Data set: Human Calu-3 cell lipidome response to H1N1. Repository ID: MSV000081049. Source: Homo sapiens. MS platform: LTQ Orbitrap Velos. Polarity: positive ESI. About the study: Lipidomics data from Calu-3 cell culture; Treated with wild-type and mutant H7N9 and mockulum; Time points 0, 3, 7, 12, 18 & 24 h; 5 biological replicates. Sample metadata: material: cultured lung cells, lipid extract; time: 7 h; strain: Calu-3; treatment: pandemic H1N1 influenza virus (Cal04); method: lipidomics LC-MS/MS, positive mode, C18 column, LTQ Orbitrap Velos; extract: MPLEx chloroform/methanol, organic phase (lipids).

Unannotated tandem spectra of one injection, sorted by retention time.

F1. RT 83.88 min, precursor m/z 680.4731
492.4381 14
595.2241 12
606.4360 12
617.2023 12
620.3174 42
622.2740 31
624.5375 33
662.4962 100
663.4684 85
671.8189 14

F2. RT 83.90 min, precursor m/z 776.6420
184.0907 100
414.3800 6
538.4130 10
559.2261 5
591.5728 14
712.3879 5
732.3965 11
733.5660 12
748.4507 10
758.5945 37

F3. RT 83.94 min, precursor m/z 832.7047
183.9643 100
185.0527 5
773.5925 3
815.4877 4

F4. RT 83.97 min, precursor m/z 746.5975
183.9627 100
547.3691 12
605.5447 23
703.4773 3
727.8241 4
728.5991 8
729.6062 7
746.5969 13

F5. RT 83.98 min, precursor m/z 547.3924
95.0841 5
109.1000 6
133.0843 7
165.0883 3
193.0104 36
248.2045 4
263.0155 11
292.2336 4
305.1344 100
467.2141 5

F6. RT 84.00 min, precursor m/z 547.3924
193.0574 4
305.1379 100
323.1325 19
417.1432 9
435.4271 46
487.3202 9
489.1660 12
529.5183 27
530.4951 41
538.9198 6

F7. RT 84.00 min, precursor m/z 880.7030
146.9798 23
184.0708 100
675.6550 13
697.6364 8
821.6270 24

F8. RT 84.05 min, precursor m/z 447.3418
99.1318 7
141.0595 63
148.9227 4
289.1108 100
307.1954 20
329.2800 4
387.2551 18
389.0737 8
429.3123 31
430.4315 8

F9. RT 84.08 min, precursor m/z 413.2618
189.0404 5
255.2599 6
269.2122 6
301.1531 100
313.1838 5
352.2395 4
353.1036 11
355.1809 5
371.1160 8
395.3033 20

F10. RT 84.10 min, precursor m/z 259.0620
90.1231 22
98.1263 18
121.0891 19
185.0786 21
199.1114 58
215.1512 24
217.0246 56
240.2517 35
241.1332 100
242.2053 72

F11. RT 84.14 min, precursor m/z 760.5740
184.0328 100
281.0564 4
431.1483 3
505.2361 7
547.2966 14
700.4176 5
742.5505 11
743.4926 9

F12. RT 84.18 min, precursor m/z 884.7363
183.9969 100
628.6014 6
701.8278 3
797.3499 4
823.6272 3
824.7480 12
825.7087 9
866.2704 5
867.1262 13

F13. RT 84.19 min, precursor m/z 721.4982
184.0212 100
185.0513 10
533.4401 5
595.7744 5
661.4877 15
663.0052 10
677.3093 7
702.8252 11
703.5449 20
704.5762 16

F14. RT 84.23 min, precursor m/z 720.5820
183.9824 100
594.4811 4
605.6702 3
660.5316 5
661.6890 3
662.4110 3
701.9899 4
702.7179 12
703.6370 11

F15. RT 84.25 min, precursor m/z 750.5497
183.9850 100
364.3145 38
390.3270 45
690.1685 34
691.3364 21
692.1194 39
714.7415 20
731.9742 20
732.6698 68
733.7354 22

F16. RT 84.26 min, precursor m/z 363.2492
149.0215 49
220.9439 43
242.9416 90
251.0427 26
262.9907 70
264.9971 19
266.9988 57
302.9731 17
305.0372 100
307.1052 18

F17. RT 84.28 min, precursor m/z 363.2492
148.9787 24
195.1093 6
247.0507 100
265.0998 19
303.0550 44
303.9336 8
305.0798 40
321.1895 8
345.2484 43
346.3214 10

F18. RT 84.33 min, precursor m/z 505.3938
445.1158 44
445.9177 19
446.9741 39
460.7470 16
463.4380 12
469.2922 20
470.2738 13
487.4045 100
488.3773 96
497.1159 30

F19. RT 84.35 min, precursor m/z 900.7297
184.0061 100
601.6500 20
603.6251 15
815.8098 9
841.6716 99
842.8069 9
865.6655 9
881.9679 9
882.6777 31
883.8373 52

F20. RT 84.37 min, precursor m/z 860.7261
184.1117 100
185.1004 29
185.9892 7
604.4027 6
719.7836 7
737.5458 7
800.6935 6
803.2482 6
842.4784 14
843.6598 25

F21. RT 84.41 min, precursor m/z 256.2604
102.1078 8
179.1636 8
194.2460 15
196.1131 53
211.0370 7
212.0014 9
220.2620 19
221.2565 13
238.1397 100
239.1832 50

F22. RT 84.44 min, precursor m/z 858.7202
183.9948 100
840.6348 5
841.6531 5

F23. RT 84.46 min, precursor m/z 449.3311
290.1942 20
291.2378 28
349.2167 16
361.2822 12
389.1531 63
391.1158 40
405.2928 12
406.1844 19
431.3588 100
432.3178 25

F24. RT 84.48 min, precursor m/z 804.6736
184.0184 100
185.0653 5
547.3958 5
591.5155 8
663.5343 4
683.3719 3
744.8073 8
745.5415 12
768.7100 8
786.6548 12

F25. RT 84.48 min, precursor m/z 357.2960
95.0846 8
115.0376 98
224.9738 10
268.9936 12
285.0056 27
286.0075 19
287.0031 100
296.9165 13
314.9228 10
357.2927 15

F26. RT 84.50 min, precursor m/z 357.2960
113.0975 9
115.0510 29
133.0750 15
227.1325 9
245.2088 100
269.0015 8
272.1834 7
297.0523 28
339.2065 65
340.0988 20

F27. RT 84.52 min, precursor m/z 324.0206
222.9737 30
264.0000 42
264.9838 100

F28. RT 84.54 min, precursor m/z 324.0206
264.0048 100
265.0022 59
277.2892 5
278.2374 3
278.9820 5
281.1657 3
282.1311 6
306.3039 31
307.1584 12

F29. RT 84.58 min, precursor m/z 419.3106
117.0683 5
135.0787 20
149.0213 100
205.9611 6
275.9688 12
318.9639 17
359.0403 9
360.8344 40
361.1695 6
401.2378 7

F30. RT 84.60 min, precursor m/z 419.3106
127.0783 42
149.1015 14
275.1622 100
293.1693 33
359.0868 18
361.2058 6
377.2807 4
383.2662 5
401.3228 23
402.2971 15

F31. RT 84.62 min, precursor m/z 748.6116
184.0247 100
185.0580 6
364.2480 11
385.3109 5
563.6045 3
688.0468 5
688.7657 4
690.1930 7
730.5085 11
731.4265 8

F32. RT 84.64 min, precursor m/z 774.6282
184.0125 100
185.0492 3
517.3722 3
605.3483 4
632.0326 4
714.7582 6
730.7550 3
731.4849 29
740.1227 4
756.5154 8

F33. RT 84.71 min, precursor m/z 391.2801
113.1465 28
148.9691 84
167.0078 17
261.0511 22
279.1247 100
331.1067 3
373.3920 10

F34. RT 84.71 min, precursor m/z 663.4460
439.1969 14
495.2592 100
551.3203 69
607.3818 17

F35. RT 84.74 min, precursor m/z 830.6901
183.9637 100
574.7662 4
647.5676 3
770.4485 5
812.8552 8

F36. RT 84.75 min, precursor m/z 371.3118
101.0585 25
111.0426 48
116.9665 22
129.0529 34
133.0844 10
195.0333 70
266.9957 22
285.0060 100
285.9012 12
355.0650 29

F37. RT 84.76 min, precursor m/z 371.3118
129.0032 9
147.0120 9
241.1250 15
259.1181 43
311.0768 3
353.2271 7
354.3755 6
355.0683 100

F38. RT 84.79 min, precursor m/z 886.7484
184.0597 100
577.5428 9
630.4978 13
784.6932 8
826.6063 32
827.5785 7
828.6431 14
868.7588 58
869.7760 17
878.1418 13

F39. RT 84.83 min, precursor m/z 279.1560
95.0847 28
109.1000 23
149.0214 100
201.0435 19
205.9712 26
207.9712 20
218.9052 25
219.0377 46
222.9743 20
236.9995 27

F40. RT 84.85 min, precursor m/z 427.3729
101.0585 45
111.0427 100
129.0530 65
147.0638 5
185.1142 7
234.1080 4
269.2062 4
295.1470 5
300.9490 4
312.9190 5

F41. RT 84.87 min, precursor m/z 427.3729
110.9995 4
128.9394 15
185.0259 3
269.2054 100
287.1595 30
315.2531 7
366.9858 10
369.1385 6
409.2563 13
410.1973 6

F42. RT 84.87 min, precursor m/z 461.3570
95.0844 7
109.1004 8
137.9987 13
149.0212 50
179.0244 27
222.9734 100
223.9747 29
224.9746 17
403.2253 9
459.1833 22

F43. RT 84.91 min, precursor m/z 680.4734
311.3517 11
492.4518 12
620.2716 43
621.3250 10
622.0852 21
622.7340 10
624.4916 48
661.9316 24
662.5596 100
663.5778 63

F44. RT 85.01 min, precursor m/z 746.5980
184.0143 100
184.9099 4
547.4358 14
605.5684 26
686.5468 4
688.4418 4
703.6219 6
727.6929 3
728.5917 7
729.5425 11

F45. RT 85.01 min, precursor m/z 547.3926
95.0846 3
109.0999 5
121.0630 5
133.0843 7
193.0104 38
248.2051 4
263.0150 13
292.2326 4
305.1343 100
467.2132 6

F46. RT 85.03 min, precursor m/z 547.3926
305.0733 100
323.0641 24
417.3026 7
435.2110 56
487.1261 13
488.2152 5
489.2169 9
529.4901 17
530.3900 42
538.6437 4

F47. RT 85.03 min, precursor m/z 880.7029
146.9797 24
184.0707 100
675.6544 15
697.6366 9
821.6267 27

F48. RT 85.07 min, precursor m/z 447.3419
85.1056 14
99.1247 8
141.0656 72
149.1408 3
289.0797 100
307.2272 28
387.0828 9
389.1904 6
429.3668 25
431.0921 7

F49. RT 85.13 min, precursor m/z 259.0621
171.1723 8
175.1929 14
181.0964 9
185.1242 10
199.1696 22
213.1139 9
216.1658 14
217.1407 40
241.2292 100
242.1453 29

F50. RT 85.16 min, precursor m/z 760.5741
184.0204 100
280.9621 4
503.2892 3
504.3087 3
505.2415 6
547.4188 8
675.2488 3
700.5190 5
742.7767 12
743.8173 9

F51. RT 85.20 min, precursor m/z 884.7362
183.9869 100
601.8657 6
701.7921 5
797.8898 4
824.6230 11
825.7950 6
826.8146 5
854.2692 4
866.5719 11
867.6063 8

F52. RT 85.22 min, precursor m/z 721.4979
183.9945 100
185.0291 13
661.4619 17
663.2534 15
677.3566 8
685.9056 4
702.8887 14
703.6970 19
704.6484 9
712.2173 6

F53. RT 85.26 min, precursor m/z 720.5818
184.0435 100
579.5925 3
593.5081 4
594.4176 5
635.2057 4
660.4167 8
662.4034 4
701.9102 5
702.5822 15
703.6538 7

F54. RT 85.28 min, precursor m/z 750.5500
184.0515 100
185.0740 35
364.2916 40
390.3320 44
690.5470 33
692.0553 59
692.9323 29
712.3749 20
732.0930 40
732.7162 52

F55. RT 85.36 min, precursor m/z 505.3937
179.1293 11
425.4109 10
428.3666 13
445.2099 45
446.2036 9
447.4530 17
463.2607 11
487.4221 100
488.3195 45
497.4734 12

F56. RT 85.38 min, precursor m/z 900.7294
184.0466 100
601.6029 44
603.6309 33
621.4670 12
840.6996 10
841.5968 56
842.4453 19
881.9589 20
883.0095 43
883.9182 36

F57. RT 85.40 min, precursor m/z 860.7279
184.0580 100
185.0008 24
185.9961 10
622.5790 9
775.3297 10
800.8324 12
801.6073 25
802.8306 13
842.4716 41
843.3923 14

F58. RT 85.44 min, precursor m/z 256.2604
154.0482 10
179.1582 12
182.1847 10
196.1554 46
197.1450 11
210.2611 17
221.0138 19
228.2104 11
238.1688 100
239.1434 36

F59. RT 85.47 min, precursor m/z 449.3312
95.0838 26
137.9986 54
149.0213 26
179.0243 100
224.9746 52
264.9787 32
265.0034 43
265.9820 30
266.9816 84
304.9398 47

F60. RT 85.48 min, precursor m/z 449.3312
290.3614 17
291.2433 17
389.0782 100
391.1121 73
403.2410 16
405.3479 35
406.1569 27
408.5014 15
431.3786 96
432.2470 34

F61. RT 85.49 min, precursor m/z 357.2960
115.0375 100
135.1146 10
207.9664 12
268.9925 21
285.0080 19
286.0072 12
287.0030 94
314.9220 10
332.9314 13
357.2910 24

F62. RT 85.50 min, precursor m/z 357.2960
115.0875 40
227.1458 20
245.1731 76
268.9567 14
296.9870 37
298.9955 22
311.1429 14
315.1529 11
339.2930 100
340.1879 28

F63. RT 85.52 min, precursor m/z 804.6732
184.0184 100
185.0735 5
591.2888 6
619.5286 4
621.6162 8
663.4688 6
745.1113 7
769.2197 6
786.4797 15
787.9561 9

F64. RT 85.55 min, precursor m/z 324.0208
235.1621 3
263.9686 100
265.0482 38
266.2083 6
305.2253 11
306.1874 27
307.1555 12

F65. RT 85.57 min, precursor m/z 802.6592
183.9863 100
390.1716 3
518.2666 3
661.8635 4
742.3711 3
743.5416 5
759.5280 5
766.5038 4
784.5944 19
785.9799 11

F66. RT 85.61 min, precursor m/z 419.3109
95.0845 6
109.0999 10
117.0684 7
135.0786 23
149.0214 100
275.9698 9
318.9588 6
359.0394 9
360.8342 34
361.1723 6

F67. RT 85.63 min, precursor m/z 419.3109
127.0626 46
148.9628 20
275.1084 100
289.1717 6
293.1354 35
359.0450 20
361.1043 9
378.2042 5
401.2465 35
402.2424 18

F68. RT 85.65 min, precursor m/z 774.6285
184.0340 100
185.1118 4
633.6901 5
714.6643 13
731.6975 21
738.5890 5
743.1821 6
756.7668 14
757.6737 13
759.1187 5

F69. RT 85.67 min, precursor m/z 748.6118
183.9786 100
184.9742 5
364.2614 8
385.3596 6
607.6432 6
688.6794 5
690.0985 4
705.5690 4
730.4827 19
731.6562 13

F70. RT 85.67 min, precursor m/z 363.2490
149.0214 61
220.9447 85
222.9741 28
223.9769 14
224.9757 23
242.9416 100
251.0438 22
262.9916 48
266.9994 36
305.0379 25

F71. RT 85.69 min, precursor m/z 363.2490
148.9919 19
195.1873 9
247.1023 100
265.1663 26
302.9461 44
305.1145 25
307.2043 7
321.1003 10
345.3146 43
346.2525 10

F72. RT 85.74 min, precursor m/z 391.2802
113.0833 25
148.9580 78
166.9907 20
261.0644 20
279.1061 100
373.2332 8

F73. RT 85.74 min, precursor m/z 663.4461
439.1977 14
495.2598 100
551.3210 67
607.3828 19

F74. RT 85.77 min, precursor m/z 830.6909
184.0016 100
574.7412 7
592.6023 4
770.8549 3
771.5625 3
812.7369 5

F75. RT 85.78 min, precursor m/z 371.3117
101.0585 19
104.9909 12
111.0427 46
116.9663 21
129.0530 33
133.0843 12
195.0334 68
266.9958 19
285.0060 100
355.0654 24

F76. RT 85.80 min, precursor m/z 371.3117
128.9845 9
146.9921 9
241.0876 11
259.1524 42
353.2553 6
355.0128 100

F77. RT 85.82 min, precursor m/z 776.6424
183.9778 100
185.0733 13
547.2862 7
591.1501 11
646.4370 7
716.3400 13
733.3458 14
746.6450 12
758.6243 15
759.5365 11

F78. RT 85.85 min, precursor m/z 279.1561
95.0845 31
109.0999 28
123.1153 25
149.0213 100
201.0434 38
205.9705 23
206.9698 27
207.9718 34
218.9052 23
219.0371 56

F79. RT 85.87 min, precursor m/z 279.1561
141.1167 7
167.1813 26
205.2393 35
219.0902 23
221.1818 8
233.1089 7
234.2010 11
243.1520 23
261.1992 100
262.2599 8

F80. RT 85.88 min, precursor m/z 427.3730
101.0586 52
111.0428 100
129.0531 66
147.0636 7
185.1144 6
203.1255 6
234.1085 4
269.2072 7
312.9175 6
353.1872 4

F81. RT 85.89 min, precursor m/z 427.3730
110.9971 4
128.9914 11
185.0650 4
269.1484 100
287.2487 24
315.2356 10
367.0991 9
409.2990 12
410.2971 6

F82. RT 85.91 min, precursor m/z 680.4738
538.3290 8
595.4606 10
619.1239 8
620.3066 20
622.0856 24
623.5526 9
624.5544 46
648.4639 11
662.4875 100
663.4600 84

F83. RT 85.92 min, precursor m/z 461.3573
95.0851 6
109.0997 7
137.9987 18
149.0215 28
161.9976 6
179.0245 13
222.9737 100
223.9749 28
224.9754 23
345.1716 6

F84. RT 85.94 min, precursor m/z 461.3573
307.1534 17
376.1419 20
401.3026 83
403.3099 81
404.2933 18
405.1841 17
425.4466 20
443.3646 100
444.2567 45
452.4173 25

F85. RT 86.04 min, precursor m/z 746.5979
184.0193 100
547.3065 14
605.6334 26
686.3698 4
688.2899 5
703.5245 4
727.7742 4
728.6802 10
729.6409 15
746.6046 13

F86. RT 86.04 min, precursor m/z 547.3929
95.0845 4
121.0627 6
123.1147 4
133.0840 11
193.0103 36
207.9650 4
224.9740 7
263.0150 15
305.1340 100
467.2099 5

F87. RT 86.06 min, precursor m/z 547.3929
305.1426 100
323.1434 19
417.2816 8
434.3529 5
435.2751 47
487.2417 15
488.0535 4
489.2681 4
529.5401 20
530.4008 36

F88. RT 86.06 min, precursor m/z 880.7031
124.9981 3
146.9797 24
184.0706 100
675.6546 15
697.6362 8
821.6262 28
880.7073 3

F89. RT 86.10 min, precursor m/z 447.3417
85.0946 13
99.1324 14
141.1450 55
289.1111 100
307.1583 35
359.7619 3
387.2092 15
405.1254 4
429.3428 23
430.3131 5

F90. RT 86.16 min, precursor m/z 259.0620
156.9814 16
175.1738 23
199.1060 51
201.2106 15
215.1809 32
217.1058 63
231.1560 16
240.2173 19
241.1456 100
242.1522 20

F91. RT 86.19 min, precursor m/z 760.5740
184.0065 100
281.0163 5
431.1662 3
503.1587 4
505.1820 7
547.3662 11
700.1194 3
702.2645 3
742.7328 16
743.5740 9

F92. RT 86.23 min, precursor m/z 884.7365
183.9763 100
616.6235 5
618.5462 7
799.7483 6
824.3928 7
825.7200 7
866.6613 13
867.6553 4
875.6438 3

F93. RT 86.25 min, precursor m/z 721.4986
183.9681 100
185.0803 7
574.6730 5
595.5145 6
623.5646 5
661.4923 23
663.2009 11
685.7013 6
702.8550 22
703.6783 25

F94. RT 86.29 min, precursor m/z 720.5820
184.0317 100
478.4138 4
594.4257 10
660.6425 8
662.3074 7
684.4252 5
701.9229 8
702.7317 20
703.8038 7
711.6111 4

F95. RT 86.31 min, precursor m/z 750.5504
184.0707 100
185.0742 21
186.0753 6
387.2842 4
398.9900 6
399.9906 5
400.9917 12

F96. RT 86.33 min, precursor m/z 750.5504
184.0411 100
185.1061 22
364.3153 44
390.3208 38
690.1605 26
691.8477 55
693.0789 22
732.1001 49
732.7957 54
733.6451 29

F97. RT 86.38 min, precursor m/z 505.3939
404.2448 9
417.2594 18
445.1932 47
446.0048 15
447.1851 32
463.3853 10
469.2492 12
487.3598 100
488.2672 70
496.8666 35

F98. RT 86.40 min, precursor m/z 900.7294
184.0389 92
601.7337 50
603.6303 30
621.5890 35
788.7208 16
840.6746 29
841.6953 100
842.6903 19
883.0590 60
883.9076 37

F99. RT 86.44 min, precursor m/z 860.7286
183.9963 100
184.9929 14
186.0303 11
532.2812 8
575.5444 10
800.4291 12
801.9534 9
803.4900 13
842.7003 20
843.7173 17

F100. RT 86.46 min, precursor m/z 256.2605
177.1191 9
194.0903 7
196.1514 23
198.1491 20
212.1457 8
214.1615 17
220.2266 7
228.0822 7
238.0977 100
239.2574 50
